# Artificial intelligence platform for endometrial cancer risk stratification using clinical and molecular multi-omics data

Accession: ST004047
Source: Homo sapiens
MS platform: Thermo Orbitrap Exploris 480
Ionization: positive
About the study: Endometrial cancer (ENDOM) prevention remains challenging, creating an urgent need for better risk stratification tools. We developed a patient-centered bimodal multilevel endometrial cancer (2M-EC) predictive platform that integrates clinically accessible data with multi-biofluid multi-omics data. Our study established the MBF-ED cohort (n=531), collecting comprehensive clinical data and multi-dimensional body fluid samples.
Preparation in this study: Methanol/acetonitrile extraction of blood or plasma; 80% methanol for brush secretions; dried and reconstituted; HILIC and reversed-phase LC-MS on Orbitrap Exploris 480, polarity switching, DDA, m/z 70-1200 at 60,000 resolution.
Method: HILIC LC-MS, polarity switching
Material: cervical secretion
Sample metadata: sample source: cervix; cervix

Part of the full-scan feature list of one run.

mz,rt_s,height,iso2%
199.108,353,3.6e5,-
931.576,353,3.6e5,-
306.243,353,3.5e5,-
247.058,354,4.2e6,-
269.040,354,2.1e6,-
98.984,354,1.8e6,-
120.102,354,1.6e6,-
85.076,354,1.6e6,-
200.103,354,1.2e6,-
302.182,354,1.1e6,-
240.096,354,1.0e6,-
186.086,354,9.4e5,-
277.119,354,8.9e5,-
201.087,354,8.7e5,-
110.071,354,8.4e5,-
166.086,354,7.0e5,-
347.229,354,5.8e5,-
558.073,354,5.2e5,-
173.103,354,5.0e5,-
312.192,354,4.2e5,-
228.080,354,3.8e6,-
227.114,354,3.8e6,-
218.114,354,7.0e5,-
286.080,354,6.6e5,-
112.051,354,4.4e5,-
411.163,354,4.1e5,-
75.055,354,3.8e5,-
90.055,354,3.7e5,-
636.344,354,3.4e5,-
144.065,354,3.3e5,-
156.077,354,3.2e5,-
338.167,354,3.1e5,-
217.118,355,4.3e6,-
257.125,355,1.6e6,-
267.089,355,1.3e6,-
173.021,355,1.1e6,-
288.203,355,9.1e5,-
255.074,355,8.4e5,-
256.070,355,6.8e5,-
128.082,355,6.2e5,-
113.107,355,5.4e5,-
359.265,355,5.2e5,-
270.182,355,4.3e5,-
172.045,355,3.9e5,-
253.611,356,4.5e6,-
255.106,356,1.9e6,-
177.102,356,9.5e5,-
306.996,356,6.5e5,-
288.254,356,4.0e5,-
840.524,356,3.9e5,-
322.970,356,7.8e5,-
143.081,356,7.8e5,-
285.014,356,7.1e5,-
146.118,356,5.3e5,-
186.112,357,1.1e6,-
374.197,357,4.7e5,-
274.093,357,4.5e5,-
505.210,358,3.7e6,-
385.185,358,4.0e5,-
447.199,358,3.4e5,-
509.205,358,4.4e5,-
569.221,358,3.3e5,-
590.612,360,7.7e5,-
278.081,360,4.1e5,-
646.578,360,3.4e5,-
136.940,361,3.5e6,-
316.785,361,1.1e6,-
454.698,361,1.0e6,-
508.666,361,9.6e5,-
592.610,361,6.0e5,-
298.814,361,4.9e5,-
730.523,361,3.9e5,-
354.780,361,3.5e5,-
552.676,361,3.5e5,-
247.129,361,3.3e5,-
314.788,362,2.7e6,-
160.901,362,2.2e6,-
452.700,362,1.9e6,-
370.754,362,1.8e6,-
372.752,362,8.6e5,-
412.764,362,8.3e5,-
234.917,362,7.0e5,-
84.911,362,7.0e5,-
138.938,362,5.9e5,-
510.664,362,5.3e5,-
156.042,362,5.2e5,-
436.726,362,5.1e5,-
606.643,362,4.2e5,-
162.899,362,4.1e5,-
468.731,362,3.8e5,-
180.872,362,7.0e5,-
96.928,363,1.6e6,-
326.031,363,7.8e5,-
414.762,363,3.8e5,-
349.089,363,3.2e5,-
243.134,364,5.8e5,-
550.677,364,5.6e5,-
110.027,364,3.9e5,-
252.054,364,3.2e5,-
176.128,364,1.7e6,-
132.066,364,1.5e6,-
288.075,364,1.3e6,-
363.986,364,1.3e6,-
270.065,364,1.2e6,-
165.967,364,6.9e5,-
322.187,364,6.7e5,-
126.022,364,6.0e5,-
469.097,364,4.5e5,-
168.033,364,4.3e5,-
192.123,365,1.4e6,-
86.060,366,6.2e5,-
261.145,366,5.8e5,-
260.172,367,3.2e5,-
249.054,367,3.2e5,-
749.470,368,3.4e5,-
222.941,368,4.1e5,-
84.044,368,3.8e5,-
507.207,369,2.4e6,-
133.074,369,1.7e6,-
245.945,369,6.3e5,-
177.879,369,5.3e5,-
132.083,370,7.3e5,-
263.955,370,5.8e5,-
120.065,371,3.1e6,-
74.060,371,2.5e6,-
152.022,371,2.3e6,-
195.977,371,1.2e6,-
172.031,371,8.6e5,-
207.988,372,1.7e6,-
114.066,372,1.7e6,-
102.055,372,1.6e6,-
263.147,372,3.8e5,-
118.061,373,7.5e5,-
247.140,374,7.3e5,-
754.521,374,4.1e5,-
200.068,376,3.7e6,-
162.103,376,1.8e6,-
164.116,376,1.7e6,-
162.121,377,1.4e6,-
348.069,378,1.9e6,-
274.093,378,2.0e6,-
292.103,378,1.1e6,-
85.028,379,1.8e6,-
386.025,379,1.4e6,-
140.995,379,7.8e5,-
317.056,380,4.4e6,-
102.091,381,3.3e6,-
355.012,381,1.2e6,-
203.139,382,3.2e6,-
236.080,382,1.1e6,-
247.129,382,1.3e6,-
288.203,384,3.7e6,-
232.902,385,3.9e6,-
426.840,385,1.3e6,-
166.053,385,1.1e6,-
85.076,385,8.3e5,-
194.946,386,2.5e6,-
388.884,386,1.4e6,-
187.071,386,1.4e6,-
230.186,386,1.1e6,-
541.116,386,3.8e6,-
170.033,386,1.9e6,-
788.992,386,1.9e6,-
114.066,386,1.1e6,-
131.118,386,8.2e5,-
194.139,387,1.9e6,-
99.055,388,1.4e6,-
253.611,388,1.0e6,-
106.086,388,8.3e5,-
117.066,388,4.1e6,-
145.108,389,8.7e5,-
520.187,389,7.4e5,-
781.489,389,1.1e6,-
222.988,392,4.3e6,-
422.106,392,1.5e6,-
101.071,393,1.1e6,-
170.092,394,2.8e6,-
279.051,394,1.8e6,-
175.119,394,1.2e6,-
133.061,394,1.0e6,-
217.129,395,2.9e6,-
127.098,395,1.8e6,-
106.050,395,1.7e6,-
148.043,395,2.9e6,-
236.080,396,4.1e6,-
174.087,396,1.6e6,-
299.057,397,3.7e6,-
83.060,397,1.6e6,-
260.197,397,1.0e6,-
128.071,397,9.2e5,-
111.055,397,8.7e5,-
244.075,397,2.7e6,-
821.506,398,1.1e6,-
169.133,398,7.9e5,-
241.155,399,3.9e6,-
136.062,399,3.7e6,-
160.901,399,1.8e6,-
102.055,400,3.1e6,-
383.041,401,2.4e6,-
405.023,401,3.0e6,-
178.059,401,2.2e6,-
465.927,401,1.5e6,-
510.987,401,1.1e6,-
359.963,402,3.5e6,-
445.016,402,1.5e6,-
531.899,402,1.4e6,-
191.040,403,2.4e6,-
507.938,403,1.9e6,-
547.930,403,1.7e6,-
695.905,403,1.4e6,-
613.902,403,1.3e6,-
174.998,403,1.0e6,-
637.863,403,8.7e5,-
483.977,403,4.3e6,-
319.970,403,3.7e6,-
523.969,403,3.0e6,-
441.966,403,3.0e6,-
565.979,403,3.0e6,-
460.015,403,2.7e6,-
589.941,403,2.7e6,-
425.934,403,2.3e6,-
200.041,403,2.1e6,-
271.003,403,2.0e6,-
542.019,403,1.9e6,-
729.986,403,1.7e6,-
859.914,403,1.6e6,-
605.972,403,1.6e6,-
629.934,403,1.5e6,-
418.005,403,1.5e6,-
150.014,403,9.9e5,-
284.973,404,4.0e6,-
187.999,404,3.7e6,-
378.012,404,2.3e6,-
202.969,404,2.3e6,-
671.944,404,2.1e6,-
777.907,404,2.1e6,-
753.947,404,1.9e6,-
647.982,404,1.8e6,-
308.934,405,1.6e6,-
727.939,405,1.4e6,-
120.966,405,1.1e6,-
996.907,405,1.0e6,-
129.957,406,1.4e6,-
178.009,407,3.7e6,-
399.927,407,1.1e6,-
305.955,407,1.0e6,-
833.901,407,1.0e6,-
239.983,407,1.8e6,-
281.994,408,3.1e6,-
135.003,408,9.7e5,-
317.924,409,7.6e5,-
198.085,409,2.3e6,-
733.856,409,1.5e6,-
387.958,409,1.2e6,-
721.877,409,9.9e5,-
296.066,410,4.1e6,-
761.015,410,2.3e6,-
302.074,410,2.2e6,-
766.929,410,1.8e6,-
472.997,410,1.5e6,-
444.098,410,1.4e6,-
384.075,410,1.1e6,-
280.977,410,1.1e6,-
774.858,411,3.9e6,-
914.903,411,2.5e6,-
962.825,411,1.7e6,-
928.745,411,1.5e6,-
972.948,411,1.5e6,-
745.838,411,1.3e6,-
627.891,411,9.9e5,-
790.890,411,3.4e6,-
679.013,411,3.2e6,-
890.942,411,3.2e6,-
866.980,411,2.7e6,-
938.862,411,2.7e6,-
220.067,411,2.7e6,-
742.967,411,1.8e6,-
1020.866,411,1.7e6,-
362.980,411,1.4e6,-
803.880,411,1.4e6,-
390.994,411,1.3e6,-
684.925,412,3.1e6,-
708.886,412,2.9e6,-
660.964,412,2.3e6,-
996.905,412,1.7e6,-
880.823,412,1.5e6,-
447.108,412,1.5e6,-
639.874,412,1.4e6,-
526.101,412,1.4e6,-
680.874,412,1.1e6,-
704.836,412,1.1e6,-
798.819,413,2.0e6,-
814.851,413,2.0e6,-
254.983,413,1.7e6,-
656.913,413,1.5e6,-
904.783,413,1.4e6,-
160.133,413,1.3e6,-
687.795,413,1.2e6,-
651.854,413,9.3e5,-
856.860,413,3.1e6,-
728.797,413,1.5e6,-
692.855,414,3.7e6,-
822.738,414,1.2e6,-
399.927,414,1.1e6,-
707.792,414,7.5e5,-
248.066,415,1.4e6,-
872.892,415,1.3e6,-
135.003,415,1.2e6,-
238.045,415,1.1e6,-
764.739,417,2.5e6,-
260.027,417,2.4e6,-
822.782,417,2.2e6,-
886.733,417,1.2e6,-
544.880,417,3.2e6,-
610.852,417,3.0e6,-
716.816,417,2.0e6,-
732.847,417,1.9e6,-
674.806,417,1.4e6,-
646.794,417,1.3e6,-
780.769,417,1.2e6,-
711.754,417,9.1e5,-
666.791,417,9.1e5,-
446.846,418,3.5e6,-
380.874,418,3.4e6,-
626.883,418,3.3e6,-
462.877,418,2.9e6,-
605.793,418,2.6e6,-
528.849,418,2.6e6,-
740.778,418,2.4e6,-
954.685,418,2.3e6,-
650.844,418,2.1e6,-
625.789,418,1.9e6,-
592.803,418,1.7e6,-
698.767,418,1.7e6,-
976.669,418,1.6e6,-
756.809,418,1.3e6,-
572.807,418,8.8e5,-
552.810,419,3.0e6,-
658.774,419,2.7e6,-
870.703,419,2.5e6,-
634.813,419,1.9e6,-
731.754,419,7.7e5,-
568.842,419,1.7e6,-
1016.662,419,1.2e6,-
102.091,419,8.2e5,-
140.068,420,1.1e6,-
304.017,420,5.5e5,-
676.758,421,6.2e5,-
286.916,421,2.7e6,-
368.919,421,2.4e6,-
410.929,421,2.3e6,-
434.891,421,2.3e6,-
352.888,421,1.9e6,-
474.883,421,1.5e6,-
516.894,421,1.3e6,-
450.922,421,1.2e6,-
498.844,421,1.1e6,-
416.841,421,1.1e6,-
492.932,421,1.1e6,-
556.886,421,1.1e6,-
564.816,421,8.7e5,-
622.858,421,8.4e5,-
840.697,421,7.5e5,-
282.035,421,6.8e5,-
704.860,421,6.7e5,-
217.105,421,6.7e5,-
204.913,422,2.8e6,-
458.852,422,1.4e6,-
310.877,422,1.1e6,-
694.742,422,9.3e5,-
306.852,423,2.9e6,-
284.870,423,1.7e6,-
540.855,423,1.2e6,-
180.894,423,1.2e6,-
262.888,423,1.1e6,-
270.885,423,9.5e5,-
628.770,423,7.7e5,-
494.819,423,5.3e5,-
156.077,423,3.2e6,-
392.880,423,1.7e6,-
388.855,423,1.3e6,-
166.916,423,1.2e6,-
906.671,423,1.2e6,-
376.849,423,9.1e5,-
588.777,423,8.8e5,-
110.071,424,1.6e6,-
800.706,424,1.2e6,-
522.806,424,8.5e5,-
734.735,424,5.7e5,-
137.071,424,5.4e5,-
652.052,425,5.7e5,-
301.038,426,5.1e5,-
822.740,427,1.0e6,-
254.107,427,9.4e5,-
173.078,427,6.7e5,-
678.771,427,5.1e5,-
120.102,427,1.6e6,-
257.075,427,1.0e6,-
565.138,427,5.8e5,-
323.020,427,5.4e5,-
